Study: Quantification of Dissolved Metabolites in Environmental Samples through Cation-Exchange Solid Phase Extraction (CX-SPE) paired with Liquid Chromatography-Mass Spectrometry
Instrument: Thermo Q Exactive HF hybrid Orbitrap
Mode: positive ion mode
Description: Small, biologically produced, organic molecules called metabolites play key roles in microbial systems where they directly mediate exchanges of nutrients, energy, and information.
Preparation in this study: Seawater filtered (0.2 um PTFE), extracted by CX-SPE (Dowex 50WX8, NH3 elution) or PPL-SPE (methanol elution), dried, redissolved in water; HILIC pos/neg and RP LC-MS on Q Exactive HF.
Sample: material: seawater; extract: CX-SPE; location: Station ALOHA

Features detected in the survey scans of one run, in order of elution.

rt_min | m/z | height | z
2.89 | 381.239 | 2.6e4 | -
2.89 | 466.991 | 2.4e4 | -
2.89 | 680.480 | 2.4e4 | -
2.89 | 115.051 | 2.3e4 | -
2.89 | 421.234 | 2.3e4 | -
2.89 | 141.139 | 2.0e4 | -
2.89 | 357.968 | 1.9e4 | -
2.89 | 119.086 | 1.9e4 | -
2.89 | 300.202 | 1.7e4 | -
2.91 | 429.279 | 5.3e4 | -
2.91 | 608.120 | 4.6e4 | -
2.91 | 339.265 | 2.7e4 | -
2.91 | 151.012 | 1.8e4 | -
2.92 | 185.945 | 9.3e4 | -
2.92 | 176.034 | 3.4e4 | -
2.92 | 226.971 | 2.6e4 | -
2.92 | 314.180 | 2.5e4 | -
2.92 | 207.926 | 2.3e4 | -
2.92 | 101.080 | 2.1e4 | -
2.92 | 452.322 | 1.7e4 | -
2.94 | 586.138 | 3.8e4 | -
2.94 | 167.093 | 2.8e4 | -
2.94 | 98.044 | 2.4e4 | -
2.94 | 210.149 | 2.3e4 | -
2.94 | 235.108 | 1.9e4 | -
2.96 | 126.086 | 3.0e4 | -
2.96 | 197.128 | 1.9e4 | -
2.96 | 167.118 | 1.7e4 | -
2.96 | 108.045 | 1.6e4 | -
2.97 | 298.176 | 2.6e4 | -
2.97 | 160.007 | 1.8e4 | -
2.97 | 108.056 | 1.7e4 | -
2.99 | 69.045 | 1.1e5 | -
2.99 | 152.118 | 2.0e4 | -
3.00 | 105.045 | 1.1e5 | -
3.00 | 179.118 | 2.8e4 | -
3.00 | 273.146 | 2.1e4 | -
3.02 | 540.535 | 2.2e4 | -
3.02 | 224.128 | 1.9e4 | -
3.02 | 663.453 | 1.9e4 | -
3.02 | 161.096 | 1.8e4 | -
3.02 | 315.158 | 1.6e4 | -
3.03 | 120.056 | 2.8e4 | -
3.03 | 144.081 | 2.2e4 | -
3.03 | 137.082 | 1.8e4 | -
3.06 | 126.077 | 3.1e4 | -
3.06 | 192.102 | 1.9e4 | -
3.06 | 113.084 | 1.7e4 | -
3.08 | 209.154 | 3.8e4 | -
3.08 | 190.098 | 3.3e4 | -
3.08 | 208.170 | 2.7e4 | -
3.08 | 315.218 | 2.5e4 | -
3.08 | 163.087 | 2.3e4 | -
3.10 | 405.200 | 8.5e4 | -
3.10 | 259.166 | 3.0e4 | -
3.10 | 407.050 | 2.9e4 | -
3.10 | 228.160 | 2.8e4 | -
3.10 | 251.055 | 2.8e4 | -
3.10 | 131.082 | 2.7e4 | -
3.10 | 252.123 | 2.6e4 | -
3.10 | 252.138 | 2.5e4 | -
3.10 | 113.060 | 2.3e4 | -
3.10 | 416.021 | 2.3e4 | -
3.10 | 151.033 | 1.9e4 | -
3.11 | 175.039 | 9.7e4 | -
3.11 | 358.163 | 3.2e4 | -
3.11 | 144.928 | 2.6e4 | -
3.11 | 484.058 | 2.5e4 | -
3.11 | 467.147 | 2.4e4 | -
3.11 | 237.123 | 2.4e4 | -
3.11 | 175.108 | 2.3e4 | -
3.11 | 422.203 | 1.9e4 | -
3.11 | 154.123 | 1.9e4 | -
3.11 | 209.013 | 1.7e4 | -
3.11 | 214.143 | 1.6e4 | -
3.14 | 105.045 | 1.1e5 | -
3.14 | 131.076 | 5.8e4 | -
3.14 | 294.134 | 2.1e4 | -
3.14 | 243.134 | 1.8e4 | -
3.16 | 239.049 | 2.3e4 | -
3.17 | 288.207 | 2.1e4 | -
3.17 | 411.090 | 1.8e4 | -
3.19 | 93.045 | 1.3e5 | -
3.19 | 371.229 | 2.9e4 | -
3.19 | 216.066 | 2.8e4 | -
3.19 | 550.709 | 2.7e4 | -
3.19 | 148.097 | 2.6e4 | -
3.19 | 536.166 | 2.5e4 | -
3.19 | 149.060 | 2.4e4 | -
3.19 | 227.309 | 2.3e4 | -
3.19 | 227.184 | 2.1e4 | -
3.19 | 101.080 | 2.1e4 | -
3.19 | 256.264 | 2.0e4 | -
3.19 | 157.170 | 1.8e4 | -
3.19 | 185.129 | 1.8e4 | -
3.21 | 431.385 | 4.5e4 | -
3.21 | 126.078 | 3.3e4 | -
3.21 | 281.186 | 2.8e4 | -
3.21 | 410.184 | 2.6e4 | -
3.21 | 288.144 | 2.3e4 | -
3.21 | 406.057 | 2.1e4 | -
3.21 | 226.211 | 1.6e4 | -
3.22 | 84.045 | 2.2e4 | -
3.22 | 194.129 | 2.1e4 | -
3.22 | 708.512 | 1.9e4 | -
3.22 | 235.108 | 1.6e4 | -
3.24 | 299.160 | 2.6e4 | -
3.24 | 182.118 | 2.2e4 | -
3.24 | 224.128 | 2.0e4 | -
3.25 | 224.100 | 2.5e4 | -
3.25 | 280.170 | 2.1e4 | -
3.25 | 175.098 | 2.0e4 | -
3.25 | 308.197 | 1.9e4 | -
3.25 | 113.084 | 1.8e4 | -
3.27 | 105.045 | 1.2e5 | -
3.27 | 126.066 | 6.3e4 | -
3.27 | 122.043 | 5.8e4 | -
3.27 | 156.066 | 4.3e4 | -
3.27 | 212.900 | 2.4e4 | -
3.27 | 149.118 | 2.3e4 | -
3.27 | 167.155 | 2.0e4 | -
3.27 | 82.053 | 1.9e4 | -
3.27 | 505.121 | 1.9e4 | -
3.30 | 227.302 | 2.2e4 | -
3.30 | 184.097 | 2.0e4 | -
3.30 | 178.086 | 1.8e4 | -
3.31 | 114.067 | 2.2e4 | -
3.31 | 162.055 | 1.8e4 | -
3.33 | 135.102 | 2.5e4 | -
3.33 | 173.071 | 2.3e4 | -
3.35 | 269.035 | 8.3e4 | -
3.35 | 244.118 | 2.1e4 | -
3.36 | 139.098 | 2.9e4 | -
3.36 | 93.035 | 2.5e4 | -
3.36 | 202.108 | 2.5e4 | -
3.36 | 224.092 | 2.4e4 | -
3.36 | 95.050 | 2.4e4 | -
3.36 | 132.056 | 1.9e4 | -
3.38 | 140.054 | 3.9e4 | -
3.38 | 366.211 | 3.1e4 | -
3.38 | 178.986 | 2.8e4 | -
3.38 | 461.139 | 2.7e4 | -
3.38 | 663.454 | 2.4e4 | -
3.38 | 152.107 | 2.2e4 | -
3.38 | 209.013 | 2.0e4 | -
3.38 | 439.212 | 1.7e4 | -
3.39 | 124.040 | 1.3e5 | -
3.39 | 91.042 | 2.5e4 | -
3.39 | 144.928 | 2.1e4 | -
3.39 | 358.234 | 1.8e4 | -
3.41 | 216.096 | 2.9e4 | -
3.41 | 134.071 | 2.9e4 | -
3.41 | 340.123 | 2.8e4 | -
3.41 | 484.058 | 2.4e4 | -
3.42 | 399.972 | 3.2e4 | -
3.42 | 67.030 | 2.1e4 | -
3.42 | 371.327 | 2.0e4 | -
3.44 | 302.223 | 2.1e4 | -
3.44 | 337.185 | 1.8e4 | -
3.45 | 318.123 | 5.3e4 | -
3.45 | 68.050 | 3.8e4 | -
3.45 | 445.667 | 2.5e4 | -
3.45 | 167.118 | 2.1e4 | -
3.45 | 144.081 | 2.0e4 | -
3.45 | 111.081 | 1.9e4 | -
3.45 | 156.139 | 1.8e4 | -
3.45 | 108.056 | 1.7e4 | -
3.47 | 180.160 | 3.2e4 | -
3.47 | 197.104 | 2.4e4 | -
3.49 | 210.059 | 2.3e4 | -
3.49 | 234.186 | 2.2e4 | -
3.49 | 277.155 | 2.0e4 | -
3.49 | 245.113 | 1.6e4 | -
3.50 | 245.981 | 3.6e4 | -
3.50 | 139.988 | 3.5e4 | -
3.50 | 182.970 | 2.7e4 | -
3.50 | 211.108 | 2.5e4 | -
3.50 | 211.295 | 2.5e4 | -
3.50 | 212.900 | 2.2e4 | -
3.50 | 230.085 | 2.0e4 | -
3.50 | 302.138 | 1.8e4 | -
3.52 | 457.069 | 2.3e4 | -
3.52 | 227.184 | 2.3e4 | -
3.52 | 120.066 | 2.2e4 | -
3.52 | 452.322 | 2.2e4 | -
3.52 | 422.203 | 2.0e4 | -
3.52 | 61.062 | 2.0e4 | -
3.52 | 314.180 | 1.9e4 | -
3.52 | 164.118 | 1.7e4 | -
3.53 | 202.108 | 2.9e4 | -
3.53 | 162.113 | 2.2e4 | -
3.53 | 178.086 | 1.8e4 | -
3.53 | 385.197 | 1.8e4 | -
3.53 | 410.375 | 1.7e4 | -
3.55 | 313.144 | 3.4e4 | -
3.55 | 708.512 | 2.0e4 | -
3.55 | 382.201 | 1.9e4 | -
3.55 | 398.265 | 1.9e4 | -
3.55 | 210.185 | 1.9e4 | -
3.55 | 184.097 | 1.6e4 | -
3.56 | 680.481 | 2.7e4 | -
3.56 | 252.123 | 2.5e4 | -
3.56 | 315.218 | 1.6e4 | -
3.58 | 182.191 | 1.7e4 | -
3.60 | 479.119 | 7.5e4 | -
3.60 | 512.504 | 2.7e4 | -
3.60 | 130.006 | 2.1e4 | -
3.60 | 288.207 | 2.1e4 | -
3.60 | 392.192 | 1.9e4 | -
3.61 | 170.100 | 1.3e5 | -
3.61 | 247.166 | 2.7e4 | -
3.61 | 288.145 | 2.5e4 | -
3.61 | 194.129 | 2.4e4 | -
3.61 | 144.928 | 2.4e4 | -
3.61 | 355.103 | 2.3e4 | -
3.61 | 540.535 | 2.3e4 | -
3.61 | 657.255 | 2.2e4 | -
3.61 | 141.139 | 2.0e4 | -
3.61 | 209.129 | 2.0e4 | -
3.61 | 406.204 | 1.6e4 | -
3.63 | 97.085 | 3.3e4 | -
3.63 | 372.962 | 2.8e4 | -
3.63 | 147.055 | 2.3e4 | -
3.63 | 536.166 | 2.2e4 | -
3.63 | 140.046 | 2.1e4 | -
3.63 | 149.060 | 2.0e4 | -
3.63 | 240.123 | 2.0e4 | -
3.63 | 115.051 | 1.8e4 | -
3.64 | 308.197 | 2.6e4 | -
3.64 | 277.155 | 2.1e4 | -
3.64 | 117.066 | 2.0e4 | -
3.64 | 180.113 | 1.8e4 | -
3.66 | 222.113 | 2.8e4 | -
3.66 | 227.297 | 2.2e4 | -
3.66 | 88.022 | 2.1e4 | -
3.67 | 175.098 | 2.4e4 | -
3.67 | 300.202 | 1.6e4 | -
3.69 | 467.147 | 2.4e4 | -
3.69 | 680.995 | 1.7e4 | -
3.71 | 216.095 | 2.9e4 | -
3.71 | 102.067 | 2.2e4 | -
3.71 | 177.114 | 1.8e4 | -
3.71 | 108.056 | 1.8e4 | -
3.72 | 154.080 | 9.9e4 | -
3.72 | 174.033 | 2.7e4 | -
3.72 | 67.030 | 2.1e4 | -
3.74 | 197.983 | 5.3e4 | -
3.74 | 207.124 | 2.3e4 | -
3.75 | 133.064 | 4.7e4 | -
3.75 | 292.015 | 4.7e4 | -
3.75 | 173.100 | 3.3e4 | -
3.75 | 316.176 | 2.5e4 | -
3.75 | 168.066 | 2.4e4 | -
3.75 | 183.102 | 2.3e4 | -
3.75 | 163.087 | 2.1e4 | -
3.75 | 235.108 | 1.8e4 | -
3.77 | 103.087 | 9.4e4 | -
3.77 | 126.055 | 4.9e4 | -
3.77 | 261.160 | 2.0e4 | -
3.78 | 346.118 | 1.1e5 | -
3.78 | 273.976 | 1.1e5 | -
3.78 | 315.002 | 8.8e4 | -
3.78 | 485.064 | 8.7e4 | -
3.78 | 696.151 | 4.5e4 | -
3.78 | 126.078 | 2.6e4 | -
3.78 | 139.076 | 2.2e4 | -
3.78 | 190.098 | 1.9e4 | -
3.78 | 224.128 | 1.8e4 | -
3.78 | 207.113 | 1.8e4 | -
3.80 | 112.051 | 5.6e4 | -
3.80 | 105.034 | 1.7e4 | -
3.81 | 200.128 | 1.8e4 | -
3.81 | 302.223 | 1.8e4 | -
3.81 | 189.020 | 1.8e4 | -
3.81 | 164.093 | 1.6e4 | -
3.81 | 149.060 | 1.6e4 | -
3.81 | 119.086 | 1.6e4 | -
3.83 | 275.278 | 3.7e4 | -
3.83 | 118.075 | 3.0e4 | -
3.83 | 150.092 | 2.4e4 | -
3.83 | 175.108 | 2.3e4 | -
3.83 | 244.118 | 2.0e4 | -
3.83 | 210.149 | 1.8e4 | -
3.83 | 397.398 | 1.8e4 | -
3.85 | 280.170 | 2.3e4 | -
3.85 | 180.066 | 2.3e4 | -
3.85 | 315.218 | 2.3e4 | -
3.85 | 151.033 | 2.0e4 | -
3.85 | 181.034 | 1.6e4 | -
3.86 | 99.068 | 7.9e4 | -
3.86 | 136.040 | 4.5e4 | -
3.88 | 105.045 | 1.0e5 | -
3.88 | 366.052 | 5.2e4 | -
3.88 | 203.150 | 3.8e4 | -
3.88 | 154.050 | 3.2e4 | -
3.88 | 73.066 | 2.8e4 | -
3.88 | 410.375 | 2.4e4 | -
3.88 | 135.102 | 1.9e4 | -
3.88 | 281.186 | 1.8e4 | -
3.88 | 245.079 | 1.6e4 | -
3.89 | 102.055 | 4.0e4 | -
3.89 | 225.123 | 2.6e4 | -
3.89 | 191.129 | 1.8e4 | -
3.91 | 128.071 | 9.8e4 | -
3.91 | 112.062 | 6.5e4 | -
3.91 | 84.045 | 4.2e4 | -
3.91 | 355.103 | 2.5e4 | -
3.91 | 474.145 | 2.4e4 | -
3.91 | 327.159 | 2.4e4 | -
3.91 | 108.056 | 2.3e4 | -
3.91 | 167.118 | 2.2e4 | -
3.91 | 95.050 | 2.2e4 | -
3.91 | 117.068 | 2.0e4 | -
3.91 | 101.080 | 1.9e4 | -
3.91 | 244.154 | 1.8e4 | -
3.91 | 184.097 | 1.7e4 | -
3.91 | 302.139 | 1.7e4 | -
3.92 | 145.097 | 9.5e4 | -
3.92 | 96.056 | 6.3e4 | -
3.92 | 107.061 | 5.8e4 | -
3.92 | 111.044 | 4.8e4 | -
3.92 | 106.066 | 3.9e4 | -
3.92 | 86.097 | 3.3e4 | -
3.92 | 144.081 | 3.2e4 | -
3.92 | 120.056 | 3.1e4 | -
3.92 | 411.109 | 2.7e4 | -
3.92 | 148.112 | 2.5e4 | -
3.92 | 108.045 | 2.4e4 | -
3.92 | 192.175 | 1.9e4 | -
3.92 | 212.165 | 1.8e4 | -
3.92 | 136.112 | 1.7e4 | -
3.94 | 213.094 | 1.3e5 | -
3.94 | 230.248 | 9.5e4 | -
3.94 | 240.123 | 2.4e4 | -
3.94 | 251.055 | 2.3e4 | -
3.94 | 173.092 | 2.1e4 | -
3.94 | 183.113 | 2.0e4 | -
3.94 | 220.170 | 1.9e4 | -
3.94 | 209.129 | 1.8e4 | -
3.95 | 258.170 | 9.5e4 | -
3.95 | 424.104 | 7.4e4 | -
3.95 | 315.301 | 4.4e4 | -
3.95 | 246.243 | 4.3e4 | -
3.95 | 162.103 | 3.5e4 | -
3.95 | 134.097 | 2.5e4 | -
3.95 | 308.197 | 2.1e4 | -
3.95 | 78.956 | 1.8e4 | -
3.95 | 135.067 | 1.8e4 | -
3.95 | 224.128 | 1.8e4 | -
3.97 | 340.123 | 2.6e4 | -
3.97 | 186.113 | 2.1e4 | -
3.97 | 344.229 | 2.1e4 | -
3.97 | 153.077 | 1.7e4 | -
3.97 | 467.147 | 1.6e4 | -
3.99 | 80.949 | 5.0e4 | -
3.99 | 188.129 | 1.9e4 | -
4.00 | 144.928 | 2.1e4 | -
4.00 | 139.098 | 2.0e4 | -
4.00 | 164.107 | 1.9e4 | -
4.00 | 288.207 | 1.7e4 | -
4.02 | 105.045 | 1.1e5 | -
4.02 | 244.264 | 2.8e4 | -
4.02 | 280.170 | 2.6e4 | -
4.02 | 337.184 | 2.2e4 | -
4.02 | 147.056 | 1.7e4 | -
4.02 | 354.336 | 1.7e4 | -
4.02 | 461.273 | 1.7e4 | -
4.03 | 336.326 | 4.8e4 | -
4.03 | 297.181 | 3.1e4 | -
4.03 | 251.055 | 2.9e4 | -
4.03 | 127.050 | 2.6e4 | -
4.03 | 371.229 | 2.2e4 | -
4.03 | 207.124 | 2.1e4 | -
4.03 | 152.034 | 1.7e4 | -
4.05 | 170.045 | 4.9e4 | -
4.05 | 91.042 | 2.6e4 | -
4.05 | 211.295 | 2.4e4 | -
4.05 | 212.900 | 2.4e4 | -
4.05 | 536.166 | 2.2e4 | -
4.05 | 232.062 | 2.1e4 | -
4.06 | 124.112 | 1.6e4 | -
4.08 | 196.097 | 2.6e4 | -
4.08 | 141.114 | 2.0e4 | -
4.08 | 398.265 | 1.9e4 | -
4.08 | 159.999 | 1.8e4 | -
4.08 | 105.070 | 1.8e4 | -
4.08 | 250.942 | 1.8e4 | -
4.10 | 161.005 | 2.7e4 | -
4.10 | 245.113 | 2.1e4 | -
4.10 | 185.129 | 2.1e4 | -
4.10 | 505.121 | 2.0e4 | -
4.10 | 101.079 | 2.0e4 | -
4.10 | 121.076 | 1.8e4 | -
4.10 | 328.203 | 1.7e4 | -
4.11 | 213.094 | 1.3e5 | -
4.11 | 211.108 | 2.1e4 | -
4.11 | 233.915 | 1.9e4 | -
4.11 | 416.215 | 1.8e4 | -
4.11 | 111.081 | 1.8e4 | -
4.11 | 237.124 | 1.7e4 | -
